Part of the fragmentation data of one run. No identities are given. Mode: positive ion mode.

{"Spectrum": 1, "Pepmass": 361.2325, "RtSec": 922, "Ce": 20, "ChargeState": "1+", "data": [[361.2340, 100], [352.3126, 1], [249.1064, 6], [236.0243, 1], [184.0734, 5], [161.0982, 9], [123.1465, 1], [102.0075, 1], [101.0446, 1], [84.9108, 7], [81.0674, 3], [59.0025, 1]]}

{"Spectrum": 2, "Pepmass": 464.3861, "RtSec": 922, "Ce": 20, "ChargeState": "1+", "data": [[464.3857, 100], [462.2330, 2], [439.6920, 2], [405.0873, 5], [387.0811, 6], [367.3194, 6], [304.1974, 2], [215.0914, 6], [199.0050, 5], [135.0895, 7], [134.0979, 8], [62.0583, 9], [42.0338, 9], [41.0330, 2]]}

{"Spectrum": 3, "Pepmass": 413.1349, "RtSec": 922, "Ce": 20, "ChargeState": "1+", "data": [[396.4102, 12], [338.2101, 7], [324.3424, 10], [321.2512, 9], [306.2122, 13], [271.1528, 8], [257.2462, 8], [211.1335, 15], [205.1203, 11], [185.0767, 7], [184.0721, 33], [169.0293, 5], [166.0594, 12], [164.0521, 2], [158.1022, 18], [142.9367, 100], [141.9029, 16], [125.0041, 10], [121.0624, 13], [107.0839, 26], [105.0671, 15], [57.0689, 11]]}

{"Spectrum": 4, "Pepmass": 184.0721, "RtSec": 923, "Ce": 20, "data": [[48.6417, 100]]}

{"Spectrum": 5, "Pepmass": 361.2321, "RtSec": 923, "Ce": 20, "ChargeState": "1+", "data": [[361.2332, 100], [334.0035, 1], [300.1622, 4], [249.2348, 1], [249.1034, 3], [219.9998, 2], [188.9604, 1], [184.0746, 5], [183.0784, 1], [163.1450, 2], [97.0614, 1], [67.0529, 4], [57.0699, 7]]}

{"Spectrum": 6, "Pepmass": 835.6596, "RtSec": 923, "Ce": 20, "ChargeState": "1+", "data": [[835.6526, 67], [834.0833, 20], [833.6396, 14], [824.9540, 16], [777.5985, 14], [776.5828, 21], [726.5584, 15], [654.6065, 26], [653.5458, 14], [652.5951, 100], [651.5193, 19], [635.4446, 19], [611.5983, 18], [605.5464, 20], [521.2625, 16], [495.2322, 14], [353.2392, 25], [198.9413, 15], [184.0728, 89], [147.1105, 14], [146.9818, 27], [57.0686, 18]]}

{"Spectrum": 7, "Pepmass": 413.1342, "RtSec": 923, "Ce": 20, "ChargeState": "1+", "data": [[307.7268, 70], [292.2900, 75], [271.1497, 57], [184.0717, 67], [163.0044, 52], [146.9675, 67], [142.9446, 73], [121.1009, 100], [105.0680, 94], [103.0528, 55]]}

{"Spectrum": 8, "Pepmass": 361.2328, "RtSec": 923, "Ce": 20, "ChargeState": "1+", "data": [[361.2327, 100], [278.2470, 2], [250.2553, 2], [212.9985, 5], [196.2411, 1], [188.0282, 5], [186.0223, 4], [56.0487, 6]]}

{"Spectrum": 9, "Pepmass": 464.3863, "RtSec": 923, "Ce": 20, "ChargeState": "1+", "data": [[464.3880, 100], [458.7927, 3], [453.7563, 11], [422.2942, 16], [420.2905, 11], [419.8308, 3], [417.2449, 11], [377.1999, 5], [366.0999, 5], [343.2233, 12], [327.1249, 10], [226.1795, 6], [199.0906, 5], [156.8810, 3], [144.9924, 3], [127.0352, 14], [44.0507, 15]]}

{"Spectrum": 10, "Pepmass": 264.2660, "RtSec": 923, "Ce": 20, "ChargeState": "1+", "data": [[235.1114, 70], [223.1495, 66], [166.1362, 19], [162.9147, 19], [67.0531, 100]]}

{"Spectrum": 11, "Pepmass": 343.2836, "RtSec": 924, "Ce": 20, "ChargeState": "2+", "data": [[346.2093, 7], [318.1788, 5], [303.1206, 9], [271.7993, 7], [265.2663, 6], [264.2684, 100], [237.2779, 5], [237.2372, 9], [184.4374, 6], [184.2924, 4], [184.0739, 48], [183.8252, 10], [124.9989, 14], [96.0825, 8], [71.0851, 37], [60.0805, 16], [58.0779, 9], [57.0699, 44], [46.0675, 7], [45.0336, 10], [44.0127, 9], [43.0549, 12]]}

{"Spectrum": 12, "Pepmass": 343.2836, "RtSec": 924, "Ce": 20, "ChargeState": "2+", "data": [[419.3024, 9], [326.2852, 7], [265.2703, 20], [264.2671, 39], [261.1012, 7], [240.1317, 8], [236.2369, 17], [189.7083, 7], [185.0210, 6], [184.0737, 100], [166.0630, 7], [124.9989, 18], [109.1021, 13], [71.0714, 5], [67.0540, 12], [60.0806, 17], [58.0751, 11], [57.0703, 25], [45.0325, 10], [43.0590, 15], [43.0532, 18], [41.0379, 8]]}

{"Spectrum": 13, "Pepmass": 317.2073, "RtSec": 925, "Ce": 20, "data": [[317.2048, 100], [262.1418, 67], [254.2391, 80], [188.2180, 11], [187.0765, 27], [162.9467, 11], [143.1193, 66], [75.0247, 52], [70.9417, 11], [43.0178, 48], [40.9603, 48]]}

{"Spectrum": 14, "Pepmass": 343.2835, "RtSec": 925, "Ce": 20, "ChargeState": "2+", "data": [[277.2195, 4], [266.2703, 9], [265.2713, 8], [264.2667, 81], [263.2504, 4], [262.2557, 7], [236.2348, 4], [199.0956, 7], [185.4618, 4], [185.0768, 9], [184.0719, 100], [184.0005, 8], [124.9995, 24], [86.0975, 11], [85.1005, 11], [81.0650, 16], [80.0491, 12], [71.0727, 8], [57.0694, 17], [55.0579, 4], [43.0538, 9], [41.0392, 11]]}

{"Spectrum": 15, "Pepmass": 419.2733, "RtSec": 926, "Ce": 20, "data": [[419.2761, 100], [413.1848, 12], [410.7855, 17], [265.2479, 9], [262.2506, 16], [237.9854, 4], [229.0457, 11], [226.0335, 11], [207.0923, 14], [172.9855, 14], [162.0154, 20], [155.9885, 4], [155.0070, 26], [71.0836, 26], [67.0551, 15], [59.0242, 4], [55.0536, 10]]}

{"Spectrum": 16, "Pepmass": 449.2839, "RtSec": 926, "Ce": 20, "data": [[449.2842, 100], [391.1417, 10], [309.8706, 3], [272.2743, 3], [265.0692, 13], [184.0733, 13], [177.1264, 12], [155.0087, 12], [51.9698, 3], [45.0333, 15]]}

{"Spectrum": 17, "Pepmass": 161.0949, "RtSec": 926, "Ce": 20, "data": [[161.0951, 66], [147.0759, 44], [145.0629, 59], [131.0473, 100], [77.0445, 98], [55.0180, 47]]}

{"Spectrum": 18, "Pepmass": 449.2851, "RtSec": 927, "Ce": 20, "data": [[449.2830, 100], [443.3115, 3], [423.3549, 3], [419.3283, 15], [327.1674, 13], [309.2590, 6], [255.0303, 18], [243.1162, 15], [235.0963, 6], [213.7861, 3], [199.0945, 12], [195.9984, 10], [185.0401, 11], [173.0128, 3]]}

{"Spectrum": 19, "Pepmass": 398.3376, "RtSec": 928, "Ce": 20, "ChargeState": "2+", "data": [[612.5941, 12], [318.1091, 13], [293.1487, 12], [265.2701, 24], [264.2683, 93], [263.2550, 15], [262.2518, 39], [247.2098, 14], [236.2358, 14], [184.0724, 71], [124.9993, 25], [105.0688, 14], [97.0996, 12], [81.0703, 12], [71.0866, 14], [57.0700, 27], [56.0486, 22], [55.0576, 19], [53.0391, 12], [45.0336, 100], [43.0540, 39], [41.0375, 41]]}

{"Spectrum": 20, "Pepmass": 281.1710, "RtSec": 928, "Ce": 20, "data": [[281.1711, 54], [245.2259, 23], [229.0940, 10], [165.1631, 35], [161.0980, 38], [125.0952, 53], [115.3266, 10], [111.1157, 47], [111.0806, 45], [109.0969, 35], [107.0988, 33], [69.0691, 10], [67.0543, 63], [57.0696, 100], [55.0530, 91], [45.0356, 60], [44.0127, 28], [43.2095, 31]]}

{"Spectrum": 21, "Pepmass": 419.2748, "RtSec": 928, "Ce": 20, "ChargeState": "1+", "data": [[419.2750, 100], [416.0345, 5], [359.2640, 14], [343.2996, 15], [339.1934, 16], [283.2780, 16], [259.7197, 3], [256.2209, 3], [236.9846, 10], [213.0005, 6], [145.0454, 14], [133.0931, 3], [124.9882, 7], [122.9718, 15], [85.1027, 15], [57.0688, 16]]}

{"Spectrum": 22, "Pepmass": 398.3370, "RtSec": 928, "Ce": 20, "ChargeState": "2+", "data": [[307.6641, 16], [286.1423, 11], [271.1524, 37], [264.2668, 57], [250.1243, 14], [227.1160, 17], [215.0985, 14], [209.0830, 14], [184.1282, 17], [184.0721, 100], [162.1016, 16], [157.1012, 13], [149.0956, 17], [125.9899, 15], [124.9990, 21], [104.1063, 25], [92.0568, 15], [86.0958, 26], [71.0731, 13], [57.0605, 18], [45.0342, 29], [41.0382, 35]]}

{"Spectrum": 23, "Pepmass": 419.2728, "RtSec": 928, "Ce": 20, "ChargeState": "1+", "data": [[419.2758, 100], [359.8247, 14], [337.1797, 12], [321.1124, 14], [308.1271, 11], [294.9257, 5], [290.2834, 8], [267.0860, 13], [184.0810, 14], [173.0608, 8], [170.9910, 11], [163.0026, 16], [155.0105, 19], [136.0483, 10], [125.0969, 13], [74.0030, 3], [67.0259, 3], [57.0701, 16], [57.0366, 7], [45.0343, 14], [43.0528, 20]]}

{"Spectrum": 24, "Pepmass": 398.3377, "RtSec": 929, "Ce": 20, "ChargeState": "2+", "data": [[478.3288, 7], [338.2076, 9], [271.1529, 6], [266.2747, 6], [265.2680, 10], [264.2669, 38], [223.1613, 8], [185.0735, 7], [184.0713, 100], [137.1323, 9], [124.9995, 12], [121.1005, 6], [121.0628, 8], [81.0693, 7], [71.0851, 10], [71.0712, 9], [67.0540, 7], [57.0699, 27], [56.0508, 9], [45.0335, 24], [44.0495, 9], [43.0532, 15]]}

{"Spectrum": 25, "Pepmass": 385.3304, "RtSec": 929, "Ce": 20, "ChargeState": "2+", "data": [[431.2981, 22], [387.3989, 16], [368.3929, 22], [265.2747, 18], [264.2666, 100], [262.2152, 29], [236.2351, 25], [225.0965, 19], [220.2061, 46], [184.0719, 47], [140.0127, 24], [124.9988, 25], [109.0990, 17], [89.0588, 32], [85.1029, 37], [81.0678, 25], [71.0846, 19], [60.0441, 39], [55.0551, 43], [45.0340, 46], [43.0571, 16], [41.0388, 30]]}

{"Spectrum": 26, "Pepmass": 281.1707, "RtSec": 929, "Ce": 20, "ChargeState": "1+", "data": [[221.9399, 63], [118.9442, 66], [71.0859, 40], [55.0178, 77], [45.0353, 100]]}

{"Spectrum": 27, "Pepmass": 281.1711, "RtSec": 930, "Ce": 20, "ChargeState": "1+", "data": [[123.1184, 31], [83.0848, 21], [55.0531, 36], [45.0334, 100]]}

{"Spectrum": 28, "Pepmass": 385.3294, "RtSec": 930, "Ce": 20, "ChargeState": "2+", "data": [[428.2948, 13], [368.4023, 10], [321.3147, 10], [264.2683, 27], [262.2534, 15], [236.2328, 8], [231.2089, 12], [208.2015, 13], [185.8953, 6], [185.0745, 12], [184.0709, 100], [166.0918, 12], [165.0921, 13], [148.0614, 19], [129.9838, 16], [71.0809, 7], [71.0721, 42], [70.7407, 3], [60.0808, 29], [57.0745, 21], [50.7801, 3], [45.0332, 19]]}

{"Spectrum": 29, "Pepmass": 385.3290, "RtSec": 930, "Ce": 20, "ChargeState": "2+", "data": [[431.3114, 22], [372.2797, 17], [369.0277, 13], [368.3867, 11], [366.3830, 24], [354.3773, 27], [341.3600, 13], [338.3783, 14], [325.2824, 11], [325.1078, 18], [264.2671, 27], [263.2544, 15], [253.1537, 24], [188.0285, 16], [184.0717, 100], [180.5668, 14], [135.1131, 16], [124.9974, 12], [105.0714, 16], [60.0807, 16], [57.0688, 52], [55.0540, 44]]}

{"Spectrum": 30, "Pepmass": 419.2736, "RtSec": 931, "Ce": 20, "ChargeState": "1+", "data": [[419.2741, 100], [359.1639, 14], [338.1751, 11], [321.1427, 14], [278.2086, 14], [271.1657, 14], [251.9670, 23], [216.2382, 3], [184.0723, 10], [181.0237, 14], [164.1543, 25], [157.1016, 14], [153.9927, 25], [146.9808, 17], [141.0506, 11], [136.0472, 13], [81.8792, 3], [57.0689, 17], [44.0493, 27]]}

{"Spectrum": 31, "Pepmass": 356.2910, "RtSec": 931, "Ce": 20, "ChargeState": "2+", "data": [[438.3909, 31], [341.9423, 10], [310.3111, 25], [275.1455, 19], [265.2709, 10], [264.2691, 43], [264.2535, 35], [263.2538, 46], [262.2538, 49], [236.0569, 7], [227.1237, 24], [184.0732, 100], [165.0524, 45], [108.0828, 41], [105.0688, 39], [89.0584, 38], [86.0945, 26], [73.0286, 28], [66.3968, 7], [57.0841, 18], [57.0692, 100], [55.0171, 28]]}

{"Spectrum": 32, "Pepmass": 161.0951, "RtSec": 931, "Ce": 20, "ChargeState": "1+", "data": [[156.1731, 20], [145.0628, 78], [134.1035, 49], [121.0655, 100], [55.0191, 60], [54.9411, 20], [53.0607, 80]]}

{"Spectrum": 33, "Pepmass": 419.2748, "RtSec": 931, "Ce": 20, "data": [[419.2737, 100], [377.9842, 15], [313.1801, 4], [310.9638, 12], [283.2599, 6], [277.0710, 7], [273.1332, 27], [242.0077, 23], [238.9460, 18], [223.9729, 19], [184.0732, 22], [170.1798, 4], [155.0163, 19], [108.0459, 19], [86.0917, 34], [67.0562, 7], [61.9430, 4], [41.0378, 25]]}

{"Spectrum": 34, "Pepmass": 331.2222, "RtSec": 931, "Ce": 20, "data": [[331.2194, 100], [283.2123, 20], [261.2212, 62], [249.7462, 20], [138.1705, 20]]}

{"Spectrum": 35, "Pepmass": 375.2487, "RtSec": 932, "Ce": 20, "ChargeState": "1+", "data": [[375.2481, 100], [367.2786, 4], [357.2409, 7], [333.0987, 5], [293.0247, 6], [288.1075, 7], [203.0001, 3], [184.8158, 1], [169.9788, 4], [59.9892, 7], [48.0427, 1]]}

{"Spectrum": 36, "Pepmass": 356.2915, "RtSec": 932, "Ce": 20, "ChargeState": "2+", "data": [[616.2445, 9], [401.6025, 4], [341.1007, 10], [299.1596, 37], [284.2895, 18], [276.1473, 18], [264.2653, 15], [262.2507, 71], [236.2362, 17], [184.0720, 100], [124.9992, 20], [121.1039, 4], [105.0681, 21], [93.0855, 4], [57.0698, 23], [45.8098, 4], [45.0334, 50]]}

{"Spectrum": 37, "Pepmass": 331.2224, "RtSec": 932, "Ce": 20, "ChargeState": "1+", "data": [[331.2176, 66], [285.1995, 19], [253.2128, 100], [173.7910, 19], [57.0698, 72]]}

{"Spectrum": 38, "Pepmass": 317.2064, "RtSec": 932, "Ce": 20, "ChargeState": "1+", "data": [[317.2054, 100], [258.8617, 32], [235.0703, 16], [207.0087, 88], [197.1292, 77], [176.0760, 45], [43.0175, 39]]}

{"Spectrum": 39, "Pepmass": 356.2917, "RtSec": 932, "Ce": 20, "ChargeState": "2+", "data": [[694.9576, 5], [521.4418, 5], [297.2794, 25], [281.4666, 5], [274.1472, 11], [264.2636, 24], [262.2581, 29], [258.3234, 5], [251.2605, 16], [236.2321, 5], [209.1169, 31], [184.0730, 100], [165.0907, 20], [97.1005, 29], [86.0952, 23], [70.0732, 17], [57.0699, 72], [55.0558, 41], [45.0327, 40]]}

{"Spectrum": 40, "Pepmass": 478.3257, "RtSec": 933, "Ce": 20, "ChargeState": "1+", "data": [[478.3210, 100], [461.2068, 36], [417.2354, 49], [413.1370, 35], [410.7636, 100], [344.9219, 28], [308.2849, 24], [267.2656, 51], [251.9571, 89], [179.0370, 12], [69.0693, 69], [55.0555, 69]]}

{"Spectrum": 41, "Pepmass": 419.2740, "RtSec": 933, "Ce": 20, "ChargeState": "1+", "data": [[419.2741, 100], [384.3328, 8], [343.1996, 8], [337.1627, 13], [316.1628, 11], [293.1345, 10], [225.0411, 11], [213.8045, 3], [181.0241, 12], [169.9707, 3], [164.9958, 11], [164.0702, 16], [155.0108, 11], [149.0248, 12], [145.9588, 6], [142.0753, 14], [75.0273, 13], [58.0657, 18], [55.9326, 14], [55.0532, 14]]}

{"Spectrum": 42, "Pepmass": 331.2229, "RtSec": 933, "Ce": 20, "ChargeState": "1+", "data": [[331.2208, 100], [304.2193, 6], [195.2340, 6], [106.1118, 6]]}

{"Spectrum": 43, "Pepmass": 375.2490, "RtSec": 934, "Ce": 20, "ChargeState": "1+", "data": [[375.2495, 100], [349.3510, 2], [249.1105, 8], [230.8697, 4], [214.7910, 10], [200.0690, 10], [184.0703, 8], [181.0675, 5], [141.0229, 2], [140.9781, 2], [79.0549, 9]]}

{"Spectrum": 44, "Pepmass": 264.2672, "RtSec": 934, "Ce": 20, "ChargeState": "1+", "data": [[240.7673, 21], [234.0016, 21], [167.0851, 95], [129.9981, 100]]}

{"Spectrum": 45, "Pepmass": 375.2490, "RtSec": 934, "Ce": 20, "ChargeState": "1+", "data": [[375.2478, 100], [287.2417, 2], [262.2181, 2], [249.1065, 7], [162.1315, 10], [157.0997, 11], [102.9606, 2], [52.9213, 2], [46.0653, 8]]}

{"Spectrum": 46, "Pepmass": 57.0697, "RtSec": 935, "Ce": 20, "data": [[42.4382, 100]]}

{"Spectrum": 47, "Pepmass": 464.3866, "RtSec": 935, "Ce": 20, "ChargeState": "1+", "data": [[464.3867, 100], [461.1148, 6], [433.8058, 5], [387.0807, 5], [291.2272, 5], [270.9810, 5], [163.9652, 7], [60.0816, 6], [57.0679, 10], [45.0218, 2], [44.0599, 5], [44.0486, 12]]}

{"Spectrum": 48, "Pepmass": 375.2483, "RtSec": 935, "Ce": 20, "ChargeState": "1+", "data": [[375.2480, 100], [295.0913, 11], [259.1778, 13], [184.0736, 50], [58.0742, 32], [45.0325, 24], [40.9606, 19]]}

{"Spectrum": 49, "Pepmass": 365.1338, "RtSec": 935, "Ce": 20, "data": [[365.1336, 23], [343.1329, 16], [262.2532, 44], [262.2128, 25], [255.0102, 12], [243.0944, 21], [234.2221, 32], [217.0109, 21], [186.0768, 69], [185.2221, 27], [184.8947, 19], [184.0737, 100], [165.9745, 31], [165.1614, 30], [160.2009, 10], [148.0748, 30], [124.9988, 47], [95.0733, 21], [86.0980, 36], [83.0837, 54], [57.0694, 8], [43.0526, 29]]}

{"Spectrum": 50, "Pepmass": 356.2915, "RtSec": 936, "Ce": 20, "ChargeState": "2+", "data": [[634.8694, 6], [362.2438, 26], [344.4068, 6], [265.2659, 31], [262.2522, 100], [235.9531, 6], [232.9497, 6], [184.0716, 99], [163.6839, 6], [125.0078, 31], [124.9994, 24], [94.0646, 36], [85.1003, 26], [73.0256, 23], [69.9261, 6], [58.0635, 28], [57.1544, 6], [57.0694, 62], [56.0572, 31], [55.0537, 96], [45.0333, 56], [41.0392, 35]]}

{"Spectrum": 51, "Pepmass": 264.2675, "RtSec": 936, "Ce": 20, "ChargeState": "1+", "data": [[98.9746, 79], [43.0539, 100]]}

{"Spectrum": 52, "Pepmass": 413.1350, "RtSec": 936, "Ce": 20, "data": [[335.0530, 35], [308.2349, 8], [286.1153, 38], [256.0208, 12], [254.0768, 8], [243.1211, 18], [227.1257, 33], [216.1866, 26], [211.1495, 39], [201.0031, 20], [200.9370, 36], [184.0728, 58], [178.1147, 40], [155.0867, 42], [142.9370, 100], [140.1321, 8], [134.0269, 15], [129.9858, 34], [58.0367, 29], [46.9991, 23]]}

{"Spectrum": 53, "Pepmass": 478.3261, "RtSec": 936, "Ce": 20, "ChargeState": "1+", "data": [[478.3299, 71], [475.2854, 43], [461.1999, 43], [432.7932, 25], [417.0771, 37], [411.2153, 50], [411.0947, 50], [294.2134, 25], [287.1382, 79], [246.1137, 48], [223.1307, 75], [209.9245, 16], [181.0493, 100], [181.0276, 39], [142.9370, 87], [56.0486, 98]]}

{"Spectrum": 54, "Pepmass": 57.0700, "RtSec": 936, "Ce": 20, "data": [[53.5704, 100], [40.0801, 100]]}

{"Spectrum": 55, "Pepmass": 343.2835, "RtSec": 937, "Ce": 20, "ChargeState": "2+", "data": [[266.2755, 12], [265.3344, 5], [264.2682, 77], [262.2556, 14], [236.2374, 6], [185.0735, 3], [184.0724, 100], [126.0045, 5], [124.9989, 30], [98.9949, 7], [86.0980, 11], [79.0525, 7], [70.0761, 9], [57.0700, 10], [55.0553, 7], [46.0653, 14], [43.0539, 10], [41.0389, 9]]}

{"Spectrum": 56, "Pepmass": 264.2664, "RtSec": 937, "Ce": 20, "data": [[150.8318, 23], [133.1438, 23], [129.9870, 100]]}

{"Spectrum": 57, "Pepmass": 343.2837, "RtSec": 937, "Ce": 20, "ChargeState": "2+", "data": [[265.2722, 11], [264.2664, 51], [257.2636, 9], [222.2232, 8], [209.2078, 9], [186.0803, 7], [184.0728, 100], [167.0676, 9], [125.0008, 10], [105.0329, 12], [104.1044, 11], [95.0718, 9], [86.0996, 10], [82.0672, 8], [72.0804, 10], [71.0860, 14], [60.0838, 17], [57.0697, 30], [56.0502, 10], [45.0331, 23], [43.0565, 10], [41.0391, 12]]}

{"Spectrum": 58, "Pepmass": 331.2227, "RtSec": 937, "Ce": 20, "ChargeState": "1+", "data": [[331.2233, 74], [291.3478, 16], [240.2674, 96], [156.1372, 100], [103.9085, 16]]}

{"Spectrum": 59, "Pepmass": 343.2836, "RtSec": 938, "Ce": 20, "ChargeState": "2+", "data": [[364.2393, 6], [265.2693, 11], [264.2665, 46], [263.2545, 10], [262.2555, 8], [236.2402, 8], [199.0869, 7], [186.5186, 5], [184.0726, 100], [166.0632, 6], [163.0733, 6], [124.9972, 40], [107.0839, 10], [70.0652, 14], [67.0644, 9], [67.0541, 15], [60.0819, 6], [60.0430, 10], [58.0728, 7], [57.0706, 23], [43.0534, 27], [41.0388, 21]]}

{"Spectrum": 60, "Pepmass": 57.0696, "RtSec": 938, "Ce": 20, "data": [[43.2199, 100]]}

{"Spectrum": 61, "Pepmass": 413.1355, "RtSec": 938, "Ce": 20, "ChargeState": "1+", "data": [[397.4244, 44], [332.1510, 26], [287.1913, 49], [238.1425, 22], [237.0305, 27], [222.0146, 34], [212.1488, 29], [202.1683, 29], [178.9207, 39], [177.1274, 21], [161.1304, 25], [142.9381, 100], [127.1496, 79], [81.9816, 9], [69.0701, 59]]}

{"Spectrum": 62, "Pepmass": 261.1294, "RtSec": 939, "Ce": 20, "data": [[261.1313, 100], [215.7846, 24], [114.9468, 53], [95.0841, 16], [70.0640, 93]]}

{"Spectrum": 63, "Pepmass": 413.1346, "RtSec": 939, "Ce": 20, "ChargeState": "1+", "data": [[383.3354, 42], [375.2390, 20], [369.3477, 31], [337.2061, 21], [293.2094, 32], [291.2303, 38], [264.3055, 15], [253.2279, 41], [202.0493, 27], [186.9090, 39], [159.1131, 25], [152.0407, 8], [147.1144, 40], [142.9363, 100], [130.1202, 34], [125.0001, 36], [87.0439, 44], [85.1016, 39], [60.0468, 36], [57.0710, 50], [41.0371, 45], [40.9625, 8]]}

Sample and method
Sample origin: Homo sapiens
MS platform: Bruker TIMS tof MS
Study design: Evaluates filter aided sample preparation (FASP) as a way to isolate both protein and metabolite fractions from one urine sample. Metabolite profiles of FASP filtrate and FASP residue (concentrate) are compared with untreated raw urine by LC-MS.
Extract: FASP residue (concentrate)
Material: urine
This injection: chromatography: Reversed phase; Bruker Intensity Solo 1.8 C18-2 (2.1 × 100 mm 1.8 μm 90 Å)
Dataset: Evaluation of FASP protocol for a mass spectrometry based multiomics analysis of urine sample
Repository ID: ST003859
